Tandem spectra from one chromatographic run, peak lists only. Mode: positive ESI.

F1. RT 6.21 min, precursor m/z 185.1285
mz 52.9682, i 4.2; mz 69.0334, i 8.8; mz 70.0649, i 26.0; mz 72.0804, i 24.3; mz 84.0444, i 7.8; mz 97.0756, i 8.2; mz 98.0601, i 79.5; mz 114.0911, i 22.0; mz 125.1077, i 29.7; mz 126.0914, i 100.0; mz 141.1386, i 20.2; mz 143.1186, i 12.0; mz 144.0652, i 7.4; mz 185.1295, i 71.5

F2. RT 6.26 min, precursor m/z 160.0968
mz 55.0547, i 5.5; mz 56.0498, i 8.5; mz 69.0334, i 4.2; mz 70.0649, i 7.9; mz 72.0810, i 4.3; mz 86.0604, i 10.2; mz 98.0600, i 18.3; mz 98.0960, i 42.0; mz 100.0754, i 100.0; mz 101.0596, i 6.7; mz 142.0864, i 19.7; mz 160.0965, i 42.4

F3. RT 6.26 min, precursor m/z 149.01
mz 62.9294, i 40.9; mz 73.0644, i 4.6; mz 106.0526, i 9.7; mz 121.9667, i 10.5; mz 125.9976, i 100.0; mz 134.0478, i 15.3

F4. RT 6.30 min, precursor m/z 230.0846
mz 106.0650, i 15.4; mz 120.0802, i 9.2; mz 121.0887, i 11.8; mz 136.0755, i 21.2; mz 152.0710, i 100.0; mz 167.0945, i 66.4; mz 168.0654, i 26.0

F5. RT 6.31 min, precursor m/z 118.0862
mz 58.0656, i 100.0; mz 72.0446, i 15.6; mz 76.0754, i 91.8; mz 86.0960, i 4.3; mz 100.0754, i 97.1; mz 118.0861, i 21.8

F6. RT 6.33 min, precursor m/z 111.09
mz 69.0699, i 14.8; mz 70.0650, i 30.3; mz 111.0920, i 100.0

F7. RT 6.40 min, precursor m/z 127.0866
mz 68.0496, i 20.5; mz 86.0967, i 10.5; mz 96.0684, i 8.6; mz 109.0762, i 100.0; mz 127.0870, i 65.3

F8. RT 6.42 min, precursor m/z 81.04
mz 53.9978, i 40.2; mz 54.0343, i 100.0

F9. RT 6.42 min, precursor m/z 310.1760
mz 56.0498, i 4.4; mz 83.0607, i 6.5; mz 84.0444, i 69.4; mz 85.0285, i 5.4; mz 91.0542, i 42.8; mz 129.0651, i 12.2; mz 130.0500, i 100.0; mz 136.0753, i 11.9; mz 147.0767, i 11.2; mz 247.1083, i 5.0; mz 248.0892, i 7.4; mz 265.1196, i 13.6

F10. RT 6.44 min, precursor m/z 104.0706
mz 62.0602, i 100.0; mz 86.0603, i 33.6; mz 87.0441, i 8.0; mz 100.0755, i 12.9; mz 104.0711, i 6.3

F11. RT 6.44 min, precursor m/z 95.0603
mz 53.9977, i 100.0; mz 54.0343, i 79.3; mz 95.0600, i 24.2

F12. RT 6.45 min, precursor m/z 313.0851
mz 96.0442, i 29.8; mz 98.9838, i 8.6; mz 108.0442, i 4.4; mz 112.0217, i 6.9; mz 121.0104, i 14.1; mz 130.0501, i 4.8; mz 133.0521, i 10.3; mz 140.0160, i 100.0; mz 149.0053, i 23.7; mz 166.0322, i 57.2; mz 182.0267, i 19.0; mz 184.0421, i 5.1; mz 208.0413, i 75.1; mz 225.0697, i 9.0; mz 253.0638, i 4.7; mz 254.0480, i 5.3; mz 271.0732, i 20.5; mz 272.1094, i 5.1

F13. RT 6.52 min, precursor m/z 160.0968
mz 55.0543, i 4.5; mz 56.0498, i 7.3; mz 59.0493, i 4.7; mz 70.0649, i 7.8; mz 72.0810, i 5.3; mz 86.0598, i 7.5; mz 98.0601, i 15.6; mz 98.0960, i 42.9; mz 100.0754, i 100.0; mz 101.0598, i 6.9; mz 142.0866, i 21.2; mz 160.0966, i 45.4

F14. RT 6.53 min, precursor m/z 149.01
mz 62.9294, i 53.3; mz 121.9667, i 9.1; mz 125.9976, i 100.0; mz 134.0477, i 4.7

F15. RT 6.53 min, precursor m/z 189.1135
mz 66.0341, i 37.5; mz 106.9050, i 6.8; mz 107.0605, i 100.0; mz 148.0867, i 43.9; mz 189.1127, i 80.4

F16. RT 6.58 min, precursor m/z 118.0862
mz 58.0290, i 4.7; mz 58.0655, i 100.0; mz 59.0730, i 7.6; mz 72.0444, i 10.6; mz 76.0759, i 75.8; mz 86.0970, i 12.9; mz 100.0754, i 85.6; mz 118.0860, i 31.5

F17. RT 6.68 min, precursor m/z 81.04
mz 53.9977, i 40.7; mz 54.0343, i 100.0

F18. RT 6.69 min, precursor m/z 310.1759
mz 83.0606, i 5.8; mz 84.0444, i 60.6; mz 91.0542, i 38.9; mz 129.0651, i 11.6; mz 130.0500, i 100.0; mz 136.0755, i 12.1; mz 147.0766, i 8.9; mz 248.0902, i 7.5; mz 265.1198, i 14.0

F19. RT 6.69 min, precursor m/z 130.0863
mz 57.0700, i 8.4; mz 58.0655, i 6.8; mz 67.0544, i 4.9; mz 73.0282, i 7.4; mz 74.0964, i 7.6; mz 84.0444, i 6.5; mz 84.0810, i 53.3; mz 88.0753, i 4.2; mz 95.0495, i 4.1; mz 112.0757, i 100.0; mz 130.0869, i 39.9

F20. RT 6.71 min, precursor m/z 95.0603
mz 53.9977, i 99.0; mz 54.0342, i 100.0; mz 68.0496, i 4.4; mz 95.0600, i 23.8

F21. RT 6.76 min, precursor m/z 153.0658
mz 53.0389, i 4.4; mz 67.0419, i 1.6; mz 74.0964, i 1.5; mz 80.0494, i 6.6; mz 92.0498, i 23.2; mz 95.0126, i 1.6; mz 96.0443, i 4.9; mz 100.0754, i 4.9; mz 108.0442, i 9.0; mz 110.0599, i 13.5; mz 111.0631, i 3.1; mz 121.9655, i 3.6; mz 122.0242, i 2.7; mz 126.0555, i 14.7; mz 130.0502, i 2.9; mz 136.0394, i 3.2; mz 144.9831, i 3.8; mz 153.0651, i 100.0

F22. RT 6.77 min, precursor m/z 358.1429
mz 96.0442, i 25.5; mz 108.0443, i 4.0; mz 121.0101, i 15.5; mz 133.0524, i 4.3; mz 140.0161, i 95.2; mz 149.0054, i 18.1; mz 166.0322, i 71.1; mz 182.0270, i 9.0; mz 184.0422, i 7.1; mz 208.0443, i 100.0; mz 225.0690, i 21.7; mz 253.0640, i 10.6; mz 254.0482, i 6.7; mz 271.0733, i 38.7; mz 295.0733, i 20.3; mz 313.0834, i 23.6

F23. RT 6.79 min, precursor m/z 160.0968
mz 55.0543, i 8.5; mz 56.0498, i 8.3; mz 70.0649, i 9.2; mz 86.0604, i 7.1; mz 98.0603, i 15.3; mz 98.0960, i 38.2; mz 100.0755, i 100.0; mz 101.0597, i 10.8; mz 142.0864, i 24.7; mz 160.0964, i 55.9

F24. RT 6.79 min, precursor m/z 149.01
mz 62.9295, i 45.3; mz 73.0650, i 6.8; mz 125.9978, i 100.0

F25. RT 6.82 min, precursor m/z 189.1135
mz 66.0340, i 46.2; mz 107.0603, i 100.0; mz 148.0867, i 38.9; mz 189.1125, i 74.7

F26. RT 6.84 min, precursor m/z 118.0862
mz 58.0290, i 4.4; mz 58.0652, i 100.0; mz 59.0730, i 7.1; mz 72.0445, i 14.3; mz 76.0754, i 89.0; mz 86.0960, i 25.2; mz 100.0754, i 88.0; mz 118.0860, i 53.7

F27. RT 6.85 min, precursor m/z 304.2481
mz 53.0023, i 5.6; mz 55.0543, i 9.1; mz 69.0701, i 70.9; mz 111.1165, i 100.0; mz 130.0656, i 11.7; mz 199.1689, i 14.2

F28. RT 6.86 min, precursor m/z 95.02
mz 53.9977, i 100.0; mz 54.0343, i 89.7

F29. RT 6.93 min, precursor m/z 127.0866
mz 56.0199, i 4.1; mz 68.0497, i 20.7; mz 78.0711, i 4.3; mz 81.9497, i 4.6; mz 96.0684, i 5.5; mz 109.0762, i 100.0; mz 127.0868, i 66.8

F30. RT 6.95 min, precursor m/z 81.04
mz 53.9978, i 34.2; mz 54.0343, i 100.0

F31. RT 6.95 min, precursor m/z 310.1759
mz 83.0600, i 7.8; mz 84.0444, i 64.3; mz 91.0542, i 40.9; mz 129.0654, i 10.0; mz 130.0500, i 100.0; mz 136.0757, i 12.2; mz 147.0767, i 9.4; mz 248.0907, i 7.6; mz 265.1199, i 14.4

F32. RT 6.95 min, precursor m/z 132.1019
mz 55.0547, i 8.3; mz 60.0447, i 4.4; mz 70.0649, i 38.3; mz 72.0812, i 34.5; mz 73.0644, i 5.3; mz 87.0118, i 4.6; mz 87.0441, i 4.2; mz 88.0754, i 100.0; mz 90.0369, i 7.3; mz 90.0912, i 7.9; mz 114.0911, i 22.3; mz 115.0390, i 5.4; mz 132.1012, i 9.1

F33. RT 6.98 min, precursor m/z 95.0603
mz 53.9978, i 100.0; mz 54.0343, i 64.2; mz 95.0600, i 12.8

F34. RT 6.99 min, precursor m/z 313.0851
mz 84.0444, i 4.5; mz 96.0443, i 33.7; mz 98.9840, i 21.1; mz 112.0218, i 5.5; mz 121.0104, i 15.5; mz 133.0524, i 10.7; mz 134.0963, i 4.3; mz 135.1005, i 10.4; mz 140.0160, i 100.0; mz 149.0053, i 26.1; mz 166.0324, i 66.1; mz 182.0269, i 16.2; mz 208.0441, i 91.2; mz 225.0696, i 9.9; mz 271.0733, i 19.7; mz 295.0740, i 4.7

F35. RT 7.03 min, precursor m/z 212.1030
mz 58.0655, i 13.5; mz 59.0495, i 8.5; mz 68.0497, i 7.0; mz 72.0810, i 10.3; mz 83.0601, i 20.1; mz 87.0441, i 16.3; mz 90.0910, i 7.3; mz 95.0602, i 6.8; mz 96.0684, i 14.6; mz 97.0756, i 7.7; mz 109.0763, i 36.5; mz 115.0390, i 57.5; mz 123.0108, i 11.2; mz 124.0866, i 100.0; mz 166.0971, i 22.7; mz 170.0927, i 18.6; mz 194.0932, i 8.0; mz 194.9964, i 16.0

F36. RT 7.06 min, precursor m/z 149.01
mz 62.9293, i 56.2; mz 121.9667, i 9.1; mz 125.9975, i 100.0

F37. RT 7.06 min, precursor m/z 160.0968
mz 56.0497, i 8.5; mz 69.0334, i 9.2; mz 70.0649, i 13.8; mz 86.0604, i 7.8; mz 98.0604, i 18.7; mz 98.0960, i 61.0; mz 100.0754, i 100.0; mz 101.0597, i 5.3; mz 142.0865, i 30.0; mz 160.0968, i 72.2

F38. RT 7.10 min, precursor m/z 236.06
mz 62.9295, i 22.7; mz 64.9276, i 21.8; mz 171.8693, i 5.4; mz 189.8799, i 100.0; mz 212.8979, i 52.1

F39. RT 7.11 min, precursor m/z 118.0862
mz 58.0655, i 100.0; mz 59.0730, i 7.3; mz 72.0445, i 11.3; mz 76.0759, i 70.6; mz 86.0965, i 14.5; mz 100.0754, i 79.7; mz 101.0598, i 5.2; mz 118.0857, i 43.0

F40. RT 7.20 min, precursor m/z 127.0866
mz 67.0419, i 4.4; mz 68.0497, i 20.6; mz 68.9970, i 10.2; mz 71.0492, i 5.5; mz 87.0071, i 4.8; mz 96.0684, i 11.5; mz 99.0446, i 4.2; mz 109.0288, i 10.6; mz 109.0763, i 100.0; mz 110.0597, i 12.8; mz 127.0859, i 60.6

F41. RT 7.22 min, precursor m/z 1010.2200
mz 110.0597, i 52.5; mz 111.0441, i 4.8; mz 152.0711, i 100.0; mz 232.0258, i 72.4; mz 249.0533, i 77.4; mz 266.0808, i 31.2; mz 383.0922, i 5.1; mz 400.1180, i 6.1

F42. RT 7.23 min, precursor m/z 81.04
mz 53.9977, i 25.8; mz 54.0343, i 100.0

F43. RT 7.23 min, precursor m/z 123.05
mz 59.0495, i 5.5; mz 62.9900, i 31.0; mz 65.0059, i 10.1; mz 77.0057, i 33.1; mz 105.0364, i 100.0; mz 123.0470, i 11.3

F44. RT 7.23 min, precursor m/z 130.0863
mz 56.0497, i 12.6; mz 58.0655, i 16.3; mz 67.0545, i 14.8; mz 69.0699, i 4.3; mz 73.0282, i 4.4; mz 84.0443, i 25.4; mz 84.0809, i 58.1; mz 88.0392, i 18.5; mz 94.0649, i 7.4; mz 95.0495, i 4.4; mz 112.0756, i 100.0; mz 130.0865, i 54.3

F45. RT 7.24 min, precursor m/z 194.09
mz 96.0442, i 4.8; mz 110.0597, i 12.9; mz 126.0553, i 16.0; mz 136.0394, i 5.9; mz 153.0650, i 100.0

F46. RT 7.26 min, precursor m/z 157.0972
mz 55.0183, i 8.2; mz 57.0337, i 8.9; mz 70.0650, i 9.3; mz 71.0492, i 87.8; mz 95.0600, i 9.6; mz 97.0286, i 5.0; mz 98.0603, i 11.6; mz 99.0437, i 55.5; mz 109.0765, i 4.5; mz 111.0557, i 6.3; mz 111.0919, i 7.5; mz 113.1068, i 10.9; mz 115.0870, i 4.2; mz 116.0710, i 100.0; mz 117.0545, i 6.7; mz 157.0975, i 8.7

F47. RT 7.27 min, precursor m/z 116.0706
mz 55.0182, i 8.6; mz 57.0337, i 9.0; mz 71.0492, i 100.0; mz 98.0600, i 7.5; mz 99.0436, i 40.3; mz 116.0709, i 19.7

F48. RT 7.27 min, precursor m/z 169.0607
mz 54.0342, i 7.9; mz 95.0600, i 17.5; mz 96.0683, i 7.9; mz 97.0756, i 14.6; mz 100.0754, i 5.3; mz 123.0548, i 100.0; mz 125.0706, i 14.7; mz 169.0602, i 16.4

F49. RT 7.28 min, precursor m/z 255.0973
mz 53.0390, i 10.9; mz 56.0499, i 7.9; mz 81.0337, i 46.6; mz 84.0444, i 100.0; mz 84.0809, i 5.9; mz 109.0288, i 38.2; mz 126.0552, i 14.1; mz 129.0654, i 4.7; mz 130.0501, i 82.0; mz 213.1250, i 4.2

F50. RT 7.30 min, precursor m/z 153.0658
mz 53.0389, i 2.8; mz 65.0387, i 1.1; mz 67.0414, i 3.2; mz 78.0338, i 3.7; mz 80.0491, i 4.5; mz 82.0652, i 1.2; mz 92.0497, i 1.7; mz 96.0444, i 5.6; mz 108.0442, i 4.5; mz 110.0599, i 16.0; mz 122.0242, i 2.9; mz 126.0555, i 18.8; mz 135.0544, i 0.8; mz 136.0393, i 3.3; mz 149.1836, i 0.8; mz 153.0650, i 100.0

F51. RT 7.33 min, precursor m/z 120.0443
mz 65.0388, i 67.9; mz 92.0497, i 100.0; mz 120.0440, i 82.4

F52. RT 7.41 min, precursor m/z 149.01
mz 62.9294, i 54.0; mz 73.0650, i 8.6; mz 121.9668, i 8.8; mz 125.9976, i 100.0; mz 149.0140, i 23.8

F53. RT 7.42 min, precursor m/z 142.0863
mz 56.0500, i 5.8; mz 68.0498, i 78.2; mz 96.0810, i 67.8; mz 114.0553, i 5.5; mz 142.0866, i 100.0

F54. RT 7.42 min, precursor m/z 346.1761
mz 85.0286, i 5.3; mz 98.9839, i 5.9; mz 154.0650, i 5.3; mz 155.0491, i 5.3; mz 172.0751, i 15.7; mz 182.0621, i 4.4; mz 183.0681, i 4.2; mz 200.0697, i 37.8; mz 217.0989, i 6.2; mz 231.1135, i 4.9; mz 259.1069, i 23.9; mz 301.1165, i 100.0

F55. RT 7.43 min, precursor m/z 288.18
mz 57.0700, i 5.6; mz 60.0810, i 12.3; mz 67.0544, i 5.0; mz 85.0286, i 27.1; mz 85.0650, i 100.0; mz 127.0750, i 4.4; mz 142.0866, i 6.1; mz 145.0858, i 5.9; mz 229.1072, i 6.4; mz 288.1783, i 99.4

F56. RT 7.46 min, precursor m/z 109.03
mz 62.9901, i 100.0; mz 65.0059, i 51.5; mz 109.0321, i 34.8

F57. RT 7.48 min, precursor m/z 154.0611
mz 68.0133, i 50.3; mz 69.0447, i 7.1; mz 95.0236, i 58.0; mz 110.0707, i 2.8; mz 112.0505, i 9.2; mz 127.0574, i 3.3; mz 136.0504, i 38.7; mz 154.0613, i 100.0

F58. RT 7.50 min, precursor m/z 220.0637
mz 56.0499, i 43.7; mz 81.0572, i 5.6; mz 84.0445, i 61.9; mz 88.0393, i 100.0; mz 90.0548, i 5.5; mz 112.0388, i 9.9; mz 114.0368, i 4.1; mz 130.0501, i 97.5

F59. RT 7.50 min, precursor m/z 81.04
mz 53.9978, i 39.7; mz 54.0343, i 100.0

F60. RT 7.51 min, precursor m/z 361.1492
mz 81.0698, i 7.5; mz 85.0286, i 4.6; mz 91.0544, i 10.7; mz 94.0415, i 6.6; mz 107.0854, i 7.4; mz 109.0645, i 100.0; mz 121.0648, i 11.3; mz 123.0807, i 6.8; mz 141.0179, i 4.3; mz 149.0952, i 12.0; mz 167.1067, i 14.3; mz 185.1170, i 8.5

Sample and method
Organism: Homo sapiens
MS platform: Q Exactive
Material: urine
Method: pHILIC, Q Exactive, positive mode MS/MS
Clinical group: resistant hypertension patients
Extract: chloroform/methanol/water (1:3:1)
Smoking: NonSmoker
Title: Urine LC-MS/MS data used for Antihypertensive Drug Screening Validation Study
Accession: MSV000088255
